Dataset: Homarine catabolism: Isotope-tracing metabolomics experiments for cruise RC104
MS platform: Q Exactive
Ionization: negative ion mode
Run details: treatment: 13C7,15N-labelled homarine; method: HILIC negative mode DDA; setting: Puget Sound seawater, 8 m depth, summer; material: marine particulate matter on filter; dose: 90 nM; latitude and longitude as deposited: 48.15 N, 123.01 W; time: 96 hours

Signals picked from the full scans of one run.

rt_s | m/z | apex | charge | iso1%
94 | 173.1173 | 2.7e4 | - | -
94 | 308.1943 | 2.0e4 | - | -
94 | 345.1701 | 1.9e4 | - | -
94 | 249.1490 | 1.8e4 | - | -
94 | 315.1365 | 1.8e4 | - | -
94 | 209.0942 | 1.6e4 | - | -
96 | 221.1175 | 5.3e4 | - | -
96 | 288.9971 | 4.1e4 | - | -
96 | 212.1318 | 3.7e4 | - | -
96 | 339.2171 | 2.5e4 | - | -
96 | 199.0965 | 2.2e4 | - | -
96 | 427.0907 | 1.8e4 | - | -
97 | 199.0426 | 1.1e5 | 1 | 11
97 | 215.0918 | 5.6e4 | - | -
97 | 347.1859 | 5.4e4 | 1 | 23
97 | 105.9881 | 3.5e4 | - | -
97 | 225.0067 | 3.2e4 | - | -
97 | 337.2016 | 3.0e4 | - | -
97 | 267.1234 | 2.8e4 | - | -
97 | 403.1604 | 2.1e4 | - | -
97 | 259.1335 | 2.0e4 | - | -
99 | 307.1911 | 5.2e4 | - | -
99 | 405.1760 | 2.8e4 | - | -
99 | 165.0398 | 2.1e4 | - | -
99 | 361.1652 | 2.0e4 | - | -
99 | 365.2328 | 1.8e4 | - | -
99 | 391.2121 | 1.8e4 | - | -
99 | 378.2363 | 1.3e4 | - | -
100 | 321.1702 | 4.2e4 | - | -
100 | 279.1233 | 3.5e4 | - | -
100 | 173.0221 | 2.7e4 | - | -
100 | 94.9640 | 1.7e4 | - | -
100 | 221.0446 | 1.6e4 | - | -
100 | 379.2119 | 1.5e4 | - | -
102 | 277.1441 | 6.1e4 | - | -
102 | 381.2277 | 3.5e4 | - | -
102 | 241.0712 | 3.3e4 | - | -
102 | 445.1892 | 2.9e4 | - | -
102 | 319.1394 | 2.3e4 | - | -
102 | 503.1433 | 2.3e4 | - | -
102 | 125.8982 | 2.3e4 | - | -
102 | 313.2016 | 2.2e4 | - | -
102 | 335.1496 | 1.9e4 | - | -
102 | 105.0543 | 1.9e4 | - | -
102 | 373.1992 | 1.9e4 | - | -
102 | 236.1243 | 1.8e4 | - | -
102 | 196.1053 | 1.6e4 | - | -
103 | 179.0340 | 3.2e4 | - | -
103 | 151.0753 | 3.2e4 | - | -
103 | 283.1910 | 2.8e4 | - | -
103 | 205.1227 | 1.9e4 | - | -
103 | 315.2173 | 1.9e4 | - | -
103 | 97.0645 | 1.8e4 | - | -
103 | 377.1600 | 1.7e4 | - | -
103 | 275.1286 | 1.6e4 | - | -
103 | 322.1738 | 1.5e4 | - | -
104 | 180.0451 | 3.4e4 | - | -
104 | 497.2386 | 3.1e4 | - | -
104 | 245.0662 | 2.7e4 | - | -
104 | 233.1177 | 2.4e4 | - | -
104 | 177.0911 | 2.1e4 | - | -
104 | 165.0184 | 2.1e4 | - | -
104 | 223.0887 | 1.8e4 | - | -
104 | 96.9834 | 1.7e4 | - | -
104 | 350.2048 | 1.7e4 | - | -
104 | 115.0387 | 1.6e4 | - | -
104 | 253.0712 | 1.6e4 | - | -
104 | 261.1129 | 1.6e4 | - | -
104 | 311.1396 | 1.6e4 | - | -
104 | 117.0543 | 1.5e4 | - | -
106 | 311.1861 | 8.3e4 | 1 | 17
106 | 281.1754 | 4.7e4 | - | -
106 | 147.0835 | 4.7e4 | - | -
106 | 211.9114 | 3.3e4 | - | -
106 | 95.0489 | 2.9e4 | - | -
106 | 278.1587 | 2.5e4 | - | -
106 | 107.9328 | 1.4e4 | - | -
106 | 265.1077 | 1.3e4 | - | -
107 | 228.0906 | 7.0e4 | 2 | 46
107 | 214.0748 | 5.9e4 | - | -
107 | 363.1809 | 4.7e4 | - | -
107 | 159.0063 | 3.6e4 | - | -
107 | 435.1865 | 3.5e4 | - | -
107 | 163.0753 | 3.2e4 | - | -
107 | 251.1284 | 2.7e4 | - | -
107 | 239.0919 | 2.6e4 | - | -
107 | 153.0215 | 2.3e4 | - | -
107 | 227.0555 | 2.0e4 | - | -
107 | 170.0032 | 1.9e4 | - | -
107 | 331.1314 | 1.8e4 | - | -
107 | 375.1655 | 1.7e4 | - | -
107 | 81.0332 | 1.6e4 | - | -
108 | 293.1391 | 2.9e4 | - | -
108 | 265.1442 | 2.7e4 | - | -
108 | 61.0254 | 2.2e4 | - | -
108 | 263.1285 | 2.2e4 | - | -
108 | 247.1334 | 2.0e4 | - | -
108 | 433.1704 | 1.7e4 | - | -
109 | 131.0351 | 1.0e5 | - | -
109 | 120.0554 | 9.8e4 | - | -
109 | 122.0346 | 9.6e4 | - | -
109 | 163.0615 | 9.2e4 | - | -
109 | 277.1553 | 9.0e4 | - | -
109 | 105.0444 | 9.0e4 | - | -
109 | 118.0397 | 7.1e4 | - | -
109 | 147.0665 | 6.8e4 | - | -
109 | 157.0509 | 6.7e4 | - | -
109 | 130.0398 | 6.7e4 | - | -
109 | 136.0504 | 6.2e4 | - | -
109 | 150.0661 | 5.1e4 | - | -
109 | 138.0661 | 4.1e4 | - | -
109 | 183.0653 | 3.8e4 | - | -
109 | 607.2419 | 3.5e4 | - | -
109 | 186.0775 | 3.5e4 | - | -
109 | 221.0480 | 3.3e4 | - | -
109 | 108.0190 | 2.5e4 | - | -
109 | 125.0344 | 2.3e4 | - | -
109 | 61.0015 | 2.3e4 | - | -
109 | 333.1186 | 2.1e4 | - | -
109 | 319.1544 | 2.1e4 | - | -
109 | 111.0186 | 1.6e4 | - | -
111 | 61.1150 | 1.0e5 | - | -
111 | 209.1175 | 5.3e4 | - | -
111 | 121.0646 | 4.1e4 | - | -
111 | 499.2539 | 3.4e4 | - | -
111 | 279.0981 | 2.5e4 | - | -
111 | 393.2276 | 2.5e4 | - | -
111 | 99.0438 | 2.4e4 | - | -
111 | 351.1445 | 1.5e4 | - | -
111 | 163.1118 | 1.4e4 | - | -
112 | 242.1756 | 5.3e4 | - | -
112 | 213.1125 | 5.1e4 | - | -
112 | 337.1652 | 3.9e4 | - | -
112 | 253.1076 | 3.9e4 | - | -
112 | 153.0910 | 3.5e4 | - | -
112 | 244.1742 | 3.0e4 | - | -
112 | 195.0290 | 2.8e4 | - | -
112 | 181.0496 | 2.8e4 | - | -
112 | 327.2173 | 2.5e4 | - | -
114 | 213.9631 | 1.1e5 | - | -
114 | 197.0810 | 9.3e4 | - | -
114 | 295.1546 | 9.1e4 | 1 | 20
114 | 186.0263 | 7.9e4 | - | -
114 | 61.0164 | 7.5e4 | - | -
114 | 111.0438 | 5.5e4 | - | -
114 | 175.0965 | 4.7e4 | - | -
114 | 290.9917 | 2.6e4 | - | -
114 | 61.0356 | 2.1e4 | - | -
114 | 71.0125 | 1.9e4 | - | -
114 | 329.1244 | 1.8e4 | - | -
114 | 371.0649 | 1.7e4 | - | -
114 | 347.1342 | 1.6e4 | - | -
114 | 253.0714 | 1.5e4 | - | -
114 | 137.0960 | 1.5e4 | - | -
114 | 336.3091 | 1.5e4 | - | -
114 | 201.1488 | 1.4e4 | - | -
115 | 228.0908 | 1.0e5 | - | -
115 | 145.0858 | 6.6e4 | - | -
115 | 212.1303 | 3.8e4 | - | -
115 | 225.0195 | 3.6e4 | - | -
115 | 112.9843 | 3.4e4 | - | -
115 | 379.1756 | 3.3e4 | - | -
115 | 65.9972 | 3.0e4 | - | -
115 | 225.0760 | 2.9e4 | - | -
115 | 314.2083 | 2.6e4 | - | -
115 | 134.0711 | 2.4e4 | - | -
115 | 212.1228 | 1.9e4 | - | -
115 | 295.1115 | 1.7e4 | - | -
115 | 110.0234 | 1.7e4 | - | -
115 | 395.1706 | 1.6e4 | - | -
115 | 74.0234 | 1.5e4 | - | -
115 | 184.9802 | 1.5e4 | - | -
115 | 397.2225 | 1.4e4 | - | -
115 | 169.1224 | 1.4e4 | - | -
115 | 457.1895 | 1.3e4 | - | -
116 | 199.1331 | 6.1e4 | - | -
116 | 183.0112 | 5.8e4 | - | -
116 | 281.1390 | 4.0e4 | - | -
116 | 209.0072 | 3.1e4 | - | -
116 | 227.1283 | 2.3e4 | - | -
116 | 221.0812 | 2.3e4 | - | -
116 | 291.1235 | 2.2e4 | - | -
116 | 155.0338 | 2.0e4 | - | -
116 | 457.2070 | 2.0e4 | - | -
116 | 281.1026 | 1.6e4 | - | -
116 | 201.1123 | 1.6e4 | - | -
116 | 133.0646 | 1.5e4 | - | -
116 | 353.1965 | 1.4e4 | - | -
118 | 227.0919 | 8.1e4 | - | -
118 | 261.1274 | 6.9e4 | - | -
118 | 97.0281 | 4.4e4 | - | -
118 | 273.0976 | 3.5e4 | - | -
118 | 108.0554 | 2.4e4 | - | -
118 | 146.9648 | 1.5e4 | - | -
118 | 61.0060 | 1.5e4 | - | -
118 | 117.0907 | 1.5e4 | - | -
119 | 263.1397 | 6.7e4 | 1 | 30
119 | 237.1127 | 3.6e4 | - | -
119 | 159.0835 | 2.5e4 | - | -
119 | 355.2122 | 2.4e4 | - | -
119 | 109.0281 | 2.3e4 | - | -
119 | 281.1603 | 2.0e4 | - | -
119 | 141.0182 | 1.8e4 | - | -
119 | 417.1679 | 1.6e4 | - | -
119 | 307.1547 | 1.5e4 | - | -
121 | 224.9844 | 8.1e4 | - | -
121 | 163.0390 | 5.1e4 | - | -
121 | 375.1290 | 3.2e4 | - | -
121 | 212.1322 | 3.0e4 | - | -
121 | 381.0885 | 2.6e4 | - | -
121 | 334.1767 | 2.0e4 | - | -
121 | 180.0657 | 1.7e4 | - | -
121 | 204.9124 | 1.4e4 | - | -
121 | 187.1329 | 1.4e4 | - | -
122 | 255.0870 | 6.3e4 | - | -
122 | 219.1020 | 3.9e4 | - | -
122 | 179.1068 | 3.8e4 | - | -
122 | 513.2333 | 2.2e4 | - | -
122 | 237.1337 | 2.1e4 | - | -
122 | 253.1440 | 2.1e4 | - | -
122 | 91.0387 | 1.7e4 | - | -
122 | 210.0806 | 1.5e4 | - | -
123 | 137.0232 | 5.0e4 | - | -
123 | 179.0374 | 5.0e4 | - | -
123 | 419.1738 | 3.7e4 | - | -
123 | 228.1599 | 2.6e4 | - | -
123 | 146.0235 | 2.6e4 | - | -
123 | 316.1660 | 1.7e4 | - | -
123 | 147.0803 | 1.4e4 | - | -
124 | 515.2488 | 4.5e4 | - | -
124 | 229.0803 | 2.8e4 | - | -
124 | 133.1010 | 2.8e4 | - | -
124 | 151.1117 | 2.6e4 | - | -
124 | 292.1916 | 2.2e4 | - | -
124 | 165.0182 | 1.8e4 | - | -
124 | 213.0549 | 1.8e4 | - | -
124 | 93.0163 | 1.6e4 | - | -
124 | 174.0550 | 1.4e4 | - | -
126 | 153.0546 | 4.7e4 | - | -
126 | 149.0596 | 4.7e4 | - | -
126 | 212.0171 | 3.4e4 | - | -
126 | 138.0184 | 3.3e4 | - | -
126 | 208.5765 | 3.3e4 | - | -
126 | 180.0326 | 2.7e4 | - | -
126 | 198.1208 | 2.4e4 | - | -
126 | 96.9104 | 1.6e4 | - | -
126 | 113.0343 | 1.4e4 | - | -
126 | 181.0167 | 1.4e4 | - | -
127 | 207.1018 | 4.5e4 | - | -
127 | 78.9175 | 3.3e4 | - | -
127 | 417.1583 | 2.6e4 | - | -
128 | 61.1150 | 8.4e4 | - | -
128 | 330.2030 | 4.7e4 | - | -
128 | 117.0445 | 4.4e4 | - | -
128 | 211.9129 | 2.7e4 | - | -
128 | 196.0243 | 2.6e4 | - | -
128 | 130.0398 | 2.5e4 | - | -
128 | 193.0498 | 1.7e4 | - | -
130 | 107.0489 | 3.3e4 | - | -
130 | 212.2363 | 3.3e4 | - | -
130 | 305.1238 | 2.8e4 | - | -
130 | 185.1174 | 2.6e4 | - | -
130 | 105.0543 | 2.4e4 | - | -
130 | 351.1021 | 1.9e4 | - | -
130 | 516.2521 | 1.8e4 | - | -
131 | 123.0802 | 3.6e4 | - | -
131 | 164.0342 | 2.6e4 | - | -
131 | 139.0024 | 1.9e4 | - | -
131 | 315.1446 | 1.8e4 | - | -
131 | 169.0132 | 1.7e4 | - | -
133 | 215.0552 | 5.3e4 | - | -
133 | 373.0804 | 5.0e4 | - | -
133 | 193.1073 | 3.7e4 | - | -
133 | 300.1888 | 2.6e4 | - | -
133 | 360.2387 | 2.3e4 | - | -
133 | 187.0173 | 2.2e4 | - | -
133 | 229.0711 | 2.1e4 | - | -
133 | 94.0285 | 1.7e4 | - | -
134 | 247.1117 | 3.3e4 | - | -
134 | 297.0281 | 2.4e4 | - | -
134 | 149.0709 | 2.3e4 | - | -
134 | 417.1760 | 2.2e4 | - | -
134 | 204.9124 | 1.6e4 | - | -
136 | 165.0910 | 6.2e4 | - | -
136 | 160.0505 | 5.4e4 | - | -
136 | 243.0869 | 2.4e4 | - | -
136 | 401.2398 | 2.2e4 | - | -
136 | 442.2668 | 1.6e4 | - | -
136 | 145.0476 | 1.6e4 | - | -
137 | 431.1738 | 1.1e5 | 1 | 24
137 | 92.0240 | 8.5e4 | - | -
137 | 139.0058 | 8.3e4 | - | -
137 | 145.0508 | 7.1e4 | - | -
137 | 65.0132 | 4.8e4 | - | -
137 | 371.2294 | 3.1e4 | - | -
137 | 291.1445 | 2.4e4 | - | -
137 | 345.2277 | 1.5e4 | - | -
137 | 94.9124 | 1.4e4 | - | -
138 | 159.0651 | 6.4e4 | - | -
138 | 363.1293 | 5.2e4 | - | -
138 | 197.0829 | 5.1e4 | - | -
138 | 187.0602 | 4.9e4 | - | -
138 | 216.0808 | 4.5e4 | - | -
138 | 195.0654 | 4.4e4 | - | -
138 | 327.1346 | 3.3e4 | - | -
138 | 214.1439 | 2.9e4 | - | -
138 | 269.0664 | 2.1e4 | - | -
138 | 319.1524 | 1.9e4 | - | -
138 | 217.0708 | 1.7e4 | - | -
139 | 191.0916 | 7.8e4 | - | -
139 | 111.0802 | 5.9e4 | - | -
139 | 625.2526 | 4.1e4 | - | -
139 | 135.0439 | 3.7e4 | - | -
139 | 190.0612 | 3.5e4 | - | -
139 | 273.0646 | 2.4e4 | - | -
139 | 173.0445 | 2.2e4 | - | -
139 | 261.1239 | 2.0e4 | - | -
139 | 294.1788 | 1.4e4 | - | -
141 | 225.1602 | 9.8e4 | - | -
141 | 230.0883 | 7.0e4 | - | -
141 | 351.1290 | 6.4e4 | - | -
141 | 227.1395 | 4.9e4 | - | -
141 | 109.0645 | 4.8e4 | - | -
141 | 316.1873 | 3.7e4 | - | -
141 | 212.0181 | 3.6e4 | - | -
141 | 173.0809 | 3.3e4 | - | -
141 | 165.0547 | 2.5e4 | - | -
141 | 96.0077 | 2.5e4 | - | -
141 | 531.2435 | 2.0e4 | - | -
141 | 164.8989 | 1.8e4 | - | -
141 | 61.0033 | 1.3e4 | - | -
142 | 137.0595 | 1.1e5 | - | -
142 | 183.0653 | 9.4e4 | - | -
142 | 61.0167 | 8.7e4 | - | -
142 | 211.0968 | 8.7e4 | - | -
142 | 381.1914 | 7.8e4 | 1 | 27
142 | 311.1496 | 7.4e4 | - | -
142 | 217.1073 | 6.3e4 | - | -
142 | 127.0388 | 5.9e4 | - | -
142 | 397.1861 | 5.3e4 | - | -
142 | 357.2139 | 5.2e4 | - | -
142 | 239.1282 | 4.8e4 | - | -
142 | 139.0388 | 4.6e4 | - | -
142 | 126.9038 | 4.3e4 | - | -
142 | 151.0389 | 4.2e4 | - | -
142 | 387.2245 | 3.6e4 | - | -
142 | 286.1769 | 3.5e4 | - | -
142 | 309.1339 | 2.8e4 | - | -
142 | 211.0604 | 2.7e4 | - | -
142 | 353.1601 | 2.6e4 | - | -
142 | 127.0752 | 2.6e4 | - | -
142 | 428.2505 | 2.5e4 | - | -
142 | 238.1273 | 2.5e4 | - | -
142 | 395.1704 | 2.4e4 | - | -
142 | 327.1808 | 2.4e4 | - | -
142 | 419.1837 | 2.3e4 | - | -
142 | 458.2615 | 2.3e4 | - | -
142 | 271.1185 | 2.1e4 | - | -
142 | 364.1873 | 2.0e4 | - | -
142 | 83.0125 | 2.0e4 | - | -
142 | 350.1716 | 2.0e4 | - | -
142 | 247.0818 | 1.9e4 | - | -
142 | 417.2348 | 1.9e4 | - | -
142 | 269.1390 | 1.8e4 | - | -
142 | 175.0013 | 1.7e4 | - | -
143 | 265.1288 | 1.1e5 | - | -
143 | 213.1124 | 1.0e5 | - | -
143 | 341.1962 | 1.0e5 | - | -
143 | 405.1582 | 9.7e4 | - | -
143 | 253.0924 | 9.7e4 | - | -
143 | 383.2070 | 9.5e4 | 1 | 32
143 | 313.1652 | 9.4e4 | - | -
143 | 179.0703 | 9.1e4 | - | -
143 | 143.0702 | 8.7e4 | - | -
143 | 197.0809 | 8.1e4 | - | -
143 | 241.1188 | 8.0e4 | - | -
143 | 325.1304 | 7.9e4 | 2 | 27
143 | 135.0803 | 7.3e4 | - | -
143 | 391.1428 | 7.2e4 | - | -
143 | 199.0604 | 7.1e4 | - | -
143 | 83.0489 | 7.1e4 | - | -
143 | 339.1806 | 7.0e4 | - | -
143 | 203.0553 | 7.0e4 | - | -
143 | 187.0966 | 6.8e4 | - | -
143 | 167.0703 | 6.7e4 | - | -
143 | 175.0965 | 6.5e4 | - | -
143 | 272.1613 | 6.5e4 | - | -
143 | 315.1809 | 6.3e4 | - | -
143 | 255.1233 | 5.7e4 | - | -
143 | 199.0968 | 5.6e4 | - | -
143 | 139.0752 | 4.8e4 | - | -
143 | 225.1124 | 4.8e4 | - | -
143 | 281.1390 | 4.7e4 | - | -
143 | 245.0662 | 4.6e4 | - | -
143 | 355.1758 | 4.6e4 | - | -
143 | 125.0595 | 4.5e4 | - | -
143 | 265.1190 | 4.4e4 | - | -
143 | 343.1982 | 4.3e4 | - | -
143 | 223.0967 | 4.1e4 | - | -
143 | 80.9154 | 4.1e4 | - | -
